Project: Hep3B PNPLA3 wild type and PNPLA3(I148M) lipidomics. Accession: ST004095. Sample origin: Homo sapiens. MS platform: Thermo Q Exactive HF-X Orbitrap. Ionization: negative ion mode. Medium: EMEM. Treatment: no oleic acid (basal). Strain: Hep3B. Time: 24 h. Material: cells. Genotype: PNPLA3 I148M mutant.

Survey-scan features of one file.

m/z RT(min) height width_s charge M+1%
1510.0836 12.01 2.1e5 9 1 109
1530.0526 12.01 2.0e5 5 1 72
214.5052 12.01 2.0e5 17 - -
894.4814 12.01 1.9e5 8 - -
1548.1045 12.01 1.8e5 10 - -
937.5809 12.01 1.7e5 6 - -
770.7222 12.01 1.4e5 6 - -
764.1391 12.01 1.4e5 6 - -
878.5123 12.01 1.0e5 13 - -
1551.1141 12.01 9.5e4 10 - -
339.1997 12.01 9.3e4 43 - -
896.4943 12.01 9.3e4 8 - -
397.3687 12.01 8.4e4 23 - -
852.6249 12.01 6.9e4 10 - -
727.6003 12.01 6.3e4 14 - -
1633.1230 12.01 5.7e4 5 - -
798.5273 12.02 1.6e5 15 - -
900.4983 12.02 1.6e5 9 1 85
758.4010 12.02 1.4e5 5 - -
760.5496 12.02 1.3e5 19 - -
1653.0953 12.02 1.2e5 3 1 91
770.4960 12.02 1.0e5 12 - -
743.5950 12.02 9.9e4 10 - -
757.5585 12.02 9.4e4 16 - -
499.4357 12.02 5.4e4 8 - -
715.6127 12.04 8.7e4 27 - -
886.5555 12.04 6.2e4 23 - -
672.4978 12.05 1.4e5 12 - -
411.3843 12.05 1.3e5 27 - -
895.4850 12.05 8.1e4 10 - -
344.9791 12.05 6.5e4 47 - -
836.5829 12.07 2.1e5 16 - -
806.5550 12.07 8.0e4 10 - -
858.4824 12.07 6.5e4 17 - -
555.4981 12.08 5.1e4 12 - -
796.5116 12.09 2.7e5 9 1 63
908.5630 12.09 9.1e4 17 1 85
812.5827 12.09 8.6e4 6 - -
232.9312 12.09 4.9e4 26 - -
848.5448 12.11 2.0e5 10 - -
837.5863 12.11 1.1e5 13 - -
698.5136 12.11 9.8e4 11 - -
566.5155 12.11 7.7e4 6 - -
233.9303 12.11 6.1e4 26 - -
782.4960 12.11 4.8e4 23 - -
739.5117 12.12 9.5e4 8 - -
236.1051 12.12 9.3e4 28 - -
294.1793 12.12 8.5e4 50 - -
736.5502 12.12 8.0e4 19 - -
582.7635 12.12 7.4e4 7 - -
864.4986 12.12 7.2e4 22 - -
226.9655 12.12 6.3e4 17 - -
841.6255 12.12 6.0e4 15 - -
939.5968 12.12 5.8e4 5 - -
271.2280 12.12 5.3e4 7 - -
248.9728 12.14 2.0e5 38 - -
481.3323 12.14 1.5e5 27 - -
608.5068 12.14 8.8e4 5 - -
297.1530 12.14 7.0e4 54 - -
626.5363 12.14 5.3e4 5 - -
825.6343 12.15 2.8e5 9 1 58
651.4684 12.15 7.4e4 6 - -
221.1544 12.15 6.4e4 30 - -
509.4938 12.15 6.2e4 39 - -
304.9142 12.15 5.1e4 20 - -
861.5507 12.17 3.1e5 8 - -
668.5472 12.17 3.0e5 8 1 58
696.4888 12.17 2.2e5 7 - -
214.5056 12.17 1.4e5 9 - -
888.4983 12.17 1.4e5 7 1 52
882.4819 12.17 1.2e5 6 1 56
846.5279 12.17 1.2e5 10 - -
582.2467 12.17 1.1e5 6 - -
950.4693 12.17 1.0e5 4 - -
844.5318 12.17 9.1e4 16 - -
586.6287 12.17 8.6e4 4 - -
1290.0321 12.17 7.9e4 5 - -
748.6141 12.17 7.2e4 22 - -
621.5214 12.17 6.3e4 8 - -
312.1721 12.17 5.8e4 10 - -
842.5166 12.17 5.7e4 19 - -
743.6334 12.17 5.1e4 17 - -
486.9967 12.17 4.2e4 21 - -
737.6787 12.18 1.1e5 7 1 60
816.5103 12.18 8.3e4 6 1 76
816.5191 12.18 7.7e4 7 1 82
735.5193 12.20 1.9e5 7 1 39
839.5623 12.20 1.9e5 12 - -
751.5350 12.20 1.6e5 15 - -
241.9960 12.20 9.6e4 26 - -
860.5919 12.20 8.5e4 16 - -
474.2859 12.20 7.3e4 3 - -
762.5998 12.21 2.3e5 23 - -
570.5102 12.21 2.0e5 7 1 29
1122.7152 12.21 1.5e5 8 1 92
425.4001 12.21 1.5e5 64 1 43
719.5859 12.21 1.0e5 23 - -
742.6322 12.21 9.0e4 30 - -
440.4190 12.21 6.9e4 21 - -
892.6069 12.21 4.2e4 16 - -
236.9297 12.21 3.9e4 15 - -
735.5817 12.23 1.7e5 31 - -
638.4983 12.23 1.0e5 6 - -
931.6268 12.23 6.0e4 11 1 47
850.5014 12.23 4.7e4 10 - -
795.6357 12.24 1.1e5 22 - -
212.9105 12.24 5.8e4 9 - -
1558.1022 12.24 5.0e4 8 - -
1032.4730 12.24 4.8e4 10 - -
216.8793 12.24 4.7e4 16 - -
843.5222 12.24 4.6e4 5 - -
902.5149 12.25 2.2e5 14 - -
763.6020 12.25 1.9e5 15 - -
896.4989 12.25 1.5e5 9 1 53
769.5735 12.25 1.4e5 17 - -
249.9635 12.25 1.2e5 18 - -
859.5898 12.25 7.3e4 21 - -
967.5550 12.25 6.2e4 4 - -
1626.0912 12.25 5.0e4 4 - -
285.2072 12.25 3.5e4 15 - -
299.9190 12.27 1.4e5 17 - -
930.6237 12.27 1.1e5 13 - -
964.4861 12.27 7.1e4 10 1 65
877.5747 12.27 5.2e4 8 - -
596.5263 12.27 4.4e4 4 - -
920.5636 12.27 3.9e4 7 - -
203.1363 12.27 3.7e4 11 - -
933.5783 12.27 3.7e4 11 - -
684.5579 12.27 3.7e4 7 - -
203.1412 12.27 3.5e4 9 - -
880.5326 12.28 2.3e5 10 1 60
970.5011 12.28 8.3e4 13 1 66
763.5386 12.28 5.2e4 14 - -
819.3369 12.28 4.3e4 9 - -
1038.4892 12.28 4.1e4 12 - -
720.5895 12.28 4.0e4 12 - -
805.8392 12.28 4.0e4 6 - -
412.3879 12.28 3.4e4 10 - -
826.6336 12.30 1.5e5 13 1 33
903.5186 12.30 1.1e5 11 1 53
786.5664 12.30 6.3e4 16 - -
207.0882 12.30 6.0e4 41 - -
264.9344 12.30 5.9e4 13 - -
409.3112 12.30 4.2e4 13 - -
228.9055 12.31 4.0e4 15 - -
226.9782 12.33 1.9e5 13 - -
762.5376 12.33 1.8e5 14 - -
271.0160 12.33 6.8e4 14 - -
407.1687 12.33 5.8e4 20 - -
242.9433 12.34 1.9e5 33 - -
485.0000 12.36 8.3e4 60 - -
300.0965 12.36 7.3e4 28 - -
239.0923 12.36 4.4e4 13 - -
211.0972 12.36 4.3e4 26 - -
316.9478 12.36 4.0e4 13 - -
958.5350 12.36 3.8e4 7 - -
271.2279 12.36 3.5e4 14 - -
799.5510 12.37 1.7e5 6 - -
329.0325 12.37 8.9e4 28 - -
952.5519 12.37 6.1e4 12 - -
990.5663 12.37 4.8e4 12 - -
1032.5377 12.37 4.3e4 12 - -
314.1124 12.37 3.6e4 11 - -
687.4971 12.39 2.2e5 16 1 50
698.5138 12.39 1.2e5 9 1 62
280.9830 12.39 5.6e4 25 - -
910.5793 12.40 7.4e4 13 - -
499.4358 12.40 6.2e4 18 - -
898.5708 12.40 5.1e4 12 - -
724.5301 12.42 1.2e5 7 1 37
905.5583 12.42 6.2e4 4 - -
690.5084 12.42 4.1e4 8 - -
713.5133 12.43 9.0e4 9 - -
468.4504 12.43 5.8e4 14 - -
924.5862 12.43 4.8e4 10 - -
269.2123 12.43 3.9e4 19 - -
911.5745 12.45 1.4e5 6 1 51
244.9852 12.45 1.2e5 64 - -
562.5202 12.45 8.5e4 6 - -
310.9310 12.45 5.4e4 18 - -
511.4735 12.45 4.8e4 15 - -
581.1385 12.45 4.4e4 13 - -
981.5711 12.46 1.5e5 5 - -
761.5171 12.46 1.5e5 6 - -
762.5667 12.46 1.3e5 12 - -
1046.6200 12.46 1.1e5 4 - -
788.5822 12.46 6.8e4 10 - -
973.5428 12.46 5.2e4 6 - -
858.6014 12.46 4.8e4 9 - -
946.5806 12.48 2.4e5 8 1 64
801.6136 12.48 1.7e5 3 - -
1509.1597 12.49 2.1e5 4 1 108
914.5360 12.49 2.0e5 6 1 69
214.1346 12.49 1.5e5 66 - -
203.0597 12.49 6.4e4 26 - -
908.5201 12.51 2.5e5 7 - -
948.5930 12.51 1.9e5 5 - -
892.5405 12.51 1.1e5 4 - -
206.9723 12.51 1.1e5 7 - -
784.9275 12.52 2.2e5 9 - -
772.2707 12.52 2.2e5 7 - -
1614.1644 12.52 2.0e5 7 1 84
1589.1510 12.52 1.4e5 6 - -
769.5437 12.52 1.1e5 12 - -
743.5360 12.52 8.7e4 6 - -
778.1654 12.54 2.6e5 5 - -
1606.1230 12.54 2.0e5 7 1 109
955.5544 12.54 1.7e5 6 - -
1641.1860 12.55 2.1e5 5 - -
1647.1409 12.55 2.0e5 5 1 109
1639.1737 12.55 1.5e5 6 - -
1621.1236 12.55 1.3e5 4 - -
736.5295 12.58 2.0e5 9 - -
1536.1776 12.58 1.9e5 7 - -
1640.1823 12.60 2.8e5 13 - -
201.4001 12.61 2.5e5 16 - -
1524.1020 12.61 2.2e5 9 1 99
201.3947 12.62 2.5e5 15 - -
807.5417 12.62 2.1e5 8 - -
744.5250 12.62 9.7e4 7 - -
302.8290 12.64 1.9e5 24 - -
812.2858 12.65 3.1e5 14 - -
772.5941 12.65 2.7e5 8 - -
804.7419 12.65 2.6e5 15 - -
1658.1558 12.65 2.3e5 11 - -
822.5666 12.65 2.1e5 24 - -
1564.0341 12.65 2.0e5 10 - -
941.5537 12.65 1.9e5 10 - -
744.5940 12.65 1.7e5 11 - -
918.5556 12.67 3.2e5 16 1 63
1576.1365 12.68 2.3e5 9 1 116
868.6083 12.70 2.3e5 22 - -
940.5510 12.71 3.0e5 24 - -
888.5372 12.71 2.6e5 9 - -
1659.1604 12.71 2.1e5 9 - -
1634.1453 12.73 2.3e5 15 - -
797.9264 12.73 1.7e5 5 - -
1618.1908 12.73 1.6e5 10 - -
207.6530 12.73 1.3e5 15 - -
248.9730 12.73 1.0e5 10 - -
650.5170 12.74 1.4e5 4 - -
207.6482 12.74 1.4e5 17 - -
834.6031 12.75 3.2e5 21 - -
214.5071 12.75 2.8e5 11 - -
830.1555 12.75 1.9e5 12 1 45
652.5149 12.75 1.5e5 5 - -
960.5505 12.77 1.8e5 9 - -
888.5759 12.79 1.4e5 6 - -
816.5754 12.80 3.0e5 20 - -
1505.1243 12.80 2.0e5 12 - -
1571.1080 12.80 1.7e5 9 - -
710.9681 12.80 1.6e5 7 - -
900.5862 12.81 2.1e5 15 - -
1434.0532 12.81 2.1e5 5 1 91
846.4810 12.81 1.9e5 8 - -
716.1730 12.81 1.8e5 7 - -
869.6074 12.81 1.5e5 10 - -
1544.0864 12.81 1.2e5 6 - -
800.5451 12.81 1.1e5 10 - -
242.9433 12.84 1.3e5 16 - -
281.2490 12.84 1.1e5 12 - -
722.1483 12.84 1.1e5 10 - -
852.4994 12.84 9.7e4 7 - -
872.4992 12.87 2.9e5 9 1 52
1570.1031 12.87 1.6e5 9 - -
1641.1873 12.87 1.4e5 9 1 73
736.6819 12.89 2.1e5 6 - -
1614.1668 12.89 1.9e5 13 1 125
737.6718 12.89 1.1e5 6 - -
748.4668 12.90 2.0e5 7 - -
249.9780 12.90 1.3e5 13 - -
878.5143 12.91 2.3e5 9 - -
223.0282 12.94 1.0e5 6 - -
244.9853 12.94 9.7e4 20 - -
649.5141 12.96 2.9e5 16 - -
923.5833 12.96 2.6e5 14 - -
1044.8567 12.96 2.5e5 10 - -
1097.8608 12.96 2.5e5 10 - -
1173.2907 12.96 1.5e5 8 - -
727.6474 12.96 9.1e4 7 - -
1484.0683 12.97 2.1e5 12 1 80
425.4002 12.97 1.7e5 51 - -
794.6310 12.97 1.3e5 9 - -
495.4781 12.99 1.1e5 4 - -
1045.8583 13.00 2.6e5 9 - -
303.2327 13.00 1.7e5 7 - -
829.5372 13.02 1.6e5 6 - -
1579.1478 13.03 3.1e5 12 - -
772.8006 13.03 2.9e5 4 - -
760.3549 13.03 2.6e5 5 - -
1549.1237 13.05 1.3e5 12 - -
710.6505 13.05 1.3e5 30 - -
481.3323 13.06 2.5e5 31 - -
1075.8843 13.06 2.3e5 15 - -
664.5147 13.07 2.3e5 6 - -
473.2821 13.07 2.0e5 14 - -
701.5844 13.07 1.9e5 21 - -
778.6182 13.07 1.4e5 11 - -
719.5332 13.09 1.3e5 7 - -
857.5336 13.10 1.6e5 17 - -
1548.1194 13.10 1.5e5 7 - -
1582.0957 13.12 1.4e5 6 1 93
879.5946 13.12 1.0e5 7 - -
716.5616 13.12 8.6e4 4 - -
297.1622 13.12 7.4e4 6 - -
652.5130 13.13 1.9e5 5 - -
804.6645 13.13 1.1e5 14 - -
455.4105 13.13 5.7e4 18 - -
1327.8102 13.15 2.0e5 7 1 85
1590.1662 13.15 1.3e5 17 - -
1575.1381 13.15 9.5e4 16 - -
650.5171 13.15 8.9e4 20 - -
242.1760 13.15 6.3e4 17 - -
1018.8382 13.15 4.6e4 10 - -
777.6108 13.16 3.1e5 10 - -
805.0095 13.16 5.8e4 4 - -
843.5393 13.18 1.1e5 5 - -
439.4156 13.19 2.0e5 95 - -
771.5731 13.19 1.9e5 18 - -
704.5234 13.19 1.2e5 9 - -
1591.1709 13.19 1.0e5 14 - -
786.5289 13.19 8.8e4 34 - -
837.6118 13.19 7.1e4 15 - -
817.5772 13.19 6.9e4 22 - -
510.4979 13.19 4.3e4 10 - -
285.2072 13.19 4.0e4 6 - -
1574.1345 13.20 8.2e4 12 - -
944.5724 13.20 7.6e4 16 - -
1034.5535 13.20 7.1e4 21 - -
645.4503 13.20 6.9e4 72 - -
894.6249 13.20 4.1e4 5 - -
1503.1191 13.22 1.4e5 10 - -
940.5510 13.22 1.2e5 28 - -
830.1551 13.22 7.2e4 5 - -
271.2280 13.22 5.5e4 9 - -
960.5508 13.23 1.4e5 17 1 71
830.5003 13.23 1.4e5 18 1 60
1532.0836 13.23 9.1e4 9 1 95
1616.1821 13.23 8.7e4 15 1 94
826.5016 13.23 8.6e4 14 - -
846.5484 13.23 8.4e4 25 - -
1596.1188 13.23 8.0e4 10 1 89
207.6482 13.23 5.4e4 16 - -
850.5595 13.25 7.3e4 13 - -
219.8783 13.25 6.4e4 16 - -
1512.0968 13.25 5.9e4 3 - -
810.5710 13.25 5.7e4 11 - -
743.1668 13.25 5.6e4 3 - -
858.5334 13.25 5.3e4 7 - -
831.0151 13.25 5.0e4 4 - -
1528.1317 13.26 2.8e5 7 1 88
1502.1161 13.26 1.6e5 8 - -
214.5040 13.26 1.2e5 19 - -
834.6023 13.26 1.2e5 17 - -
1504.1234 13.26 8.1e4 5 - -
736.6802 13.26 6.9e4 10 - -
1008.4725 13.26 5.5e4 16 - -
229.1443 13.26 5.5e4 7 - -
1571.1064 13.26 4.7e4 8 - -
207.6530 13.26 4.3e4 16 - -
315.2541 13.26 3.6e4 16 - -
872.4980 13.28 2.9e5 11 1 62
1379.8430 13.28 2.4e5 7 1 73
750.5449 13.28 2.0e5 9 1 53
1486.0834 13.28 1.7e5 6 1 133
853.6442 13.28 1.7e5 20 - -
940.4859 13.28 1.2e5 13 1 56
1508.0679 13.28 7.0e4 7 1 76
914.5524 13.28 6.8e4 10 - -
805.6251 13.28 6.6e4 10 - -
748.4710 13.28 6.0e4 10 - -
800.4992 13.28 4.9e4 5 - -
302.8329 13.28 4.8e4 9 - -
946.5012 13.29 1.4e5 12 1 54
214.1346 13.29 1.4e5 95 1 17
763.6052 13.29 9.5e4 24 - -
847.5840 13.29 7.1e4 17 - -
236.1051 13.29 6.5e4 20 - -
1014.4897 13.29 5.7e4 13 - -
827.5050 13.29 5.4e4 8 - -
243.1601 13.29 4.1e4 25 - -
1192.7566 13.31 2.2e5 6 1 67
1480.8880 13.31 1.1e5 7 1 102
761.5173 13.31 6.7e4 28 - -
227.0922 13.31 4.5e4 18 - -
839.6091 13.31 4.2e4 15 - -
915.5989 13.32 1.7e5 7 1 61
1028.5375 13.32 7.1e4 18 - -
280.9829 13.32 6.7e4 15 - -
820.5638 13.32 6.0e4 16 - -
724.5306 13.32 4.8e4 6 - -
581.1384 13.32 4.5e4 35 - -
830.6638 13.34 8.6e4 4 - -
859.5864 13.34 7.7e4 9 - -
854.6414 13.34 7.4e4 10 - -
215.1286 13.34 3.6e4 24 - -
842.5915 13.35 2.4e5 18 1 50
966.5661 13.35 1.7e5 26 1 57
800.5603 13.35 1.0e5 8 - -
841.5789 13.35 9.6e4 16 - -
